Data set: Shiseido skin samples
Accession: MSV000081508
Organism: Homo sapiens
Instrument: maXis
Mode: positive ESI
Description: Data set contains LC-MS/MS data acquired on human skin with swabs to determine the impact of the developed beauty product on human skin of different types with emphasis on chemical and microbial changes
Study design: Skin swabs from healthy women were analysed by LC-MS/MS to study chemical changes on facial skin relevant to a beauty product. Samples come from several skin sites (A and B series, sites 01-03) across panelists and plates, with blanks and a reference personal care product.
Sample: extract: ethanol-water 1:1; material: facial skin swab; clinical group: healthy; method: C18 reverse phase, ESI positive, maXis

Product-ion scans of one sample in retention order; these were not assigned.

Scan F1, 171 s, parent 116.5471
above 20% of base peak at m/z 87.0275,96.0378,97.9906,98.9570,99.0006,114.0466.

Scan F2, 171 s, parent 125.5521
above 20% of base peak at m/z 88.9504,89.9554,97.0081,99.0054,106.9958,111.0176,114.0443,120.9781.
5-20% at m/z 102.9744,117.0184.

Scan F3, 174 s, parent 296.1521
above 20% of base peak at m/z 296.1523.
5-20% at m/z 151.0361,257.1114,294.1454.
below 5% at m/z 84.0573,134.9465,169.0401,187.0751,193.0613,204.9337,220.0782,221.9224,242.1553,249.1123,272.1276,277.0962,283.0874,286.8784.

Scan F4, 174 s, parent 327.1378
above 20% of base peak at m/z 277.1068,304.1327,305.1323,321.1244,327.1390.
5-20% at m/z 133.0199,151.0124,167.0776,173.0772,191.0303,223.9321,234.0687,251.0850,252.0735,259.0875,259.9759,287.0885,304.1971.

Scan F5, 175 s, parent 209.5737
above 20% of base peak at m/z 89.0629,95.0854,95.0996,106.9622,116.0033,128.9849,135.0815,151.0631,170.0108,171.0574,173.9314,175.0932,181.0643,183.0142,192.0874,199.0644,200.0175,205.8040.

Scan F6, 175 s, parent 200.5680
above 20% of base peak at m/z 95.0958,114.0561,124.0051,142.0533,170.0140,183.0180,183.0464,187.9503,188.9744,189.0802,192.0664,194.8239,196.0664.
5-20% at m/z 143.9603,161.9575,166.1477,168.8600,188.0253.

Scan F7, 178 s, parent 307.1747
above 20% of base peak at m/z 89.0604,133.0866,305.1548.
5-20% at m/z 99.0430,166.0895,173.0764,177.1116,188.0719,195.1236,198.9537,210.1186,219.0788,231.8879,240.9772,243.1248,248.0475,283.1725,291.7514.

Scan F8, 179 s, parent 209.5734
above 20% of base peak at m/z 88.0470,95.0867,99.0442,128.9851,149.0546,151.1149,183.0362,184.9574,188.0282,191.9386,192.9423,200.1125,201.0660,201.9452,204.9465.
5-20% at m/z 201.0955,203.2097,205.0186.

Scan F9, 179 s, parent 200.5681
above 20% of base peak at m/z 90.0267,95.0841,101.9839,140.0522,142.9291,169.0238,170.0106,176.9706,184.0932,196.9882,199.0519.
5-20% at m/z 173.0166.

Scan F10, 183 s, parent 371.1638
above 20% of base peak at m/z 348.1614,348.6632.
5-20% at m/z 163.0339,189.0439,207.0560,233.0689,251.0805,277.0907,303.1135,326.1478,337.6700,349.1642.
below 5% at m/z 225.0715,321.1240,365.1512.

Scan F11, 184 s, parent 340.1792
above 20% of base peak at m/z 340.1776.
5-20% at m/z 263.9374,267.8626,272.1094,274.8984,300.9351,302.8896,304.3637,308.9132,310.9390.
below 5% at m/z 184.1749,203.1108,206.9018,219.0549,248.8483,283.1793,298.8999,323.1124.

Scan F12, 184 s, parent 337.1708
above 20% of base peak at m/z 89.0631,226.8674,233.0757,269.9257,284.1372,284.2004,290.8962,300.8881,318.9028,321.1153,327.1013,337.1731.
5-20% at m/z 111.1180,158.0853,238.1585,240.8899,274.8989,320.8811.

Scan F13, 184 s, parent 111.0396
above 20% of base peak at m/z 86.0179,88.0267,91.0265,97.0291.
5-20% at m/z 79.0169.

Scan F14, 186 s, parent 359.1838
above 20% of base peak at m/z 359.1829.
5-20% at m/z 89.0602,133.0872,233.0697,337.1696,351.2005.
below 5% at m/z 166.0896,177.1142,188.1038,207.0514,218.1003,240.1175,251.0809,262.1212,277.0956,321.1208,337.6733,351.7024.

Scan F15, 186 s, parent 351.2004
above 20% of base peak at m/z 89.0605,133.0866,144.0777,166.0914,177.1122,188.1018,283.1747,349.1845.
5-20% at m/z 134.0907,178.1203,195.1166,210.1310,217.1056,221.1387,232.1301,239.1463,265.1577,327.2002.

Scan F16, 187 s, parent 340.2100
above 20% of base peak at m/z 89.0603,133.0855,177.1120.
5-20% at m/z 124.0834,131.0726,135.0929,146.0940,151.0937,155.1001,195.1242,199.1258,221.1352,242.9391,245.0701,283.1741,293.8741,309.1903,310.0753.

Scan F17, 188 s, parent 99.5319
above 20% of base peak at m/z 88.0232,90.5275,99.5305.

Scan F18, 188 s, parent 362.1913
above 20% of base peak at m/z 89.0610,131.0686,133.0858,177.1102,362.1919.
5-20% at m/z 90.0633,124.0789,155.0941,195.1253,219.1103,283.1801,313.1029,327.2012,332.9315,341.0149,342.3755,353.2227,360.2057.

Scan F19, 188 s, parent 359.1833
above 20% of base peak at m/z 133.0868,152.9796,155.0966,167.0628,177.1173,180.0805,186.1147,227.1812,271.9266,297.0067,310.0856,319.0891,320.8960,321.0583,330.3843,337.9078,339.9049,359.1852.

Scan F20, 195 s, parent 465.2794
above 20% of base peak at m/z 89.0602,133.0864,177.1134.
5-20% at m/z 101.0610,107.0728,131.0701,134.0892,145.0874,189.1137,214.1297,221.1369,239.1481,283.1747,327.2031,371.2272,415.2533,446.8653,459.2819.

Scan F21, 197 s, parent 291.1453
above 20% of base peak at m/z 291.1439.
5-20% at m/z 129.0551,157.0851,189.0418,196.0827,205.0384,218.0990,218.1282,231.0638,233.0729,240.1125,251.0793,259.0846,277.0936,284.1404,289.1231.
below 5% at m/z 249.1203,269.9190.

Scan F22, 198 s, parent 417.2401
above 20% of base peak at m/z 95.0848,133.0866,234.9754,251.0829,254.1424,310.1019,313.1483,316.8018,328.0796,328.8767,346.0907,368.8875,372.1006,384.1056,390.8531,403.1836,407.2950,415.2500.

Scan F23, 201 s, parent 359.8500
above 20% of base peak at m/z 89.0795,133.1250,161.1038,177.1631,189.0889,189.1313,197.0657,207.1010,216.9469,221.1318,233.1290,251.1428,277.1412,277.1698,291.0830,321.2103,325.9037,343.2640.

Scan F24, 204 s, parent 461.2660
above 20% of base peak at m/z 89.0617,133.0878,166.0902,177.1120,232.1255,233.0667,254.1396,256.1245,283.1736,428.8618,458.2278.
5-20% at m/z 134.0861,210.1119,305.1513,358.9219,381.2115,413.0036,445.1685.

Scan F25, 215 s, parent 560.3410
above 20% of base peak at m/z 89.0608,133.0862,177.1119,221.1389.
5-20% at m/z 87.0467,124.0806,131.0694,134.0921,155.0979,164.1053,175.0981,178.1177,199.1250,239.1497,243.1532,265.1662,283.1790,371.2318.

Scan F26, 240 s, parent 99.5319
above 20% of base peak at m/z 79.0188,80.9910,87.0042,88.0219,92.0438,97.0281.

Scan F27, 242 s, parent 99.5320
above 20% of base peak at m/z 79.0170,82.0134,88.0233,97.0300.

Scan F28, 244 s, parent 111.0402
above 20% of base peak at m/z 79.0186,88.0227,97.0243.
5-20% at m/z 74.9779,91.0280.

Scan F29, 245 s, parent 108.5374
above 20% of base peak at m/z 86.0050,87.0028,88.0255,97.0325.
5-20% at m/z 89.9615,97.1234,98.9003,101.1369.

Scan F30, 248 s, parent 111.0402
above 20% of base peak at m/z 74.9770,88.0219,91.0275,97.0287.
